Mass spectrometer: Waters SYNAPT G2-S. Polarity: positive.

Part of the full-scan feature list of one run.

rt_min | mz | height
23.83 | 803.609 | 4.9e2
23.83 | 415.283 | 3.9e2
23.83 | 711.207 | 3.5e2
23.83 | 370.385 | 3.4e2
23.91 | 843.694 | 1.3e3
23.91 | 815.659 | 1.2e3
23.91 | 389.395 | 6.7e2
23.91 | 759.553 | 6.3e2
23.91 | 402.406 | 5.6e2
23.91 | 213.847 | 5.5e2
23.91 | 820.734 | 5.2e2
23.91 | 846.670 | 5.1e2
23.91 | 290.206 | 5.0e2
23.91 | 547.324 | 4.5e2
23.97 | 830.678 | 7.3e2
23.97 | 841.638 | 6.4e2
23.97 | 520.330 | 6.0e2
23.97 | 600.469 | 5.6e2
23.97 | 101.950 | 5.1e2
23.97 | 718.520 | 5.1e2
23.97 | 468.580 | 5.0e2
23.97 | 348.158 | 4.5e2
24.03 | 359.239 | 7.1e2
24.03 | 747.556 | 6.9e2
24.03 | 629.305 | 5.7e2
24.03 | 278.108 | 5.1e2
24.03 | 589.409 | 4.8e2
24.03 | 355.216 | 4.0e2
24.11 | 237.196 | 1.1e3
24.11 | 640.585 | 8.6e2
24.11 | 847.707 | 8.1e2
24.11 | 338.687 | 6.7e2
24.11 | 836.601 | 6.0e2
24.11 | 761.557 | 5.9e2
24.11 | 649.430 | 5.8e2
24.11 | 313.320 | 5.7e2
24.11 | 786.581 | 5.5e2
24.11 | 731.146 | 5.3e2
24.11 | 334.692 | 5.1e2
24.11 | 207.185 | 4.6e2
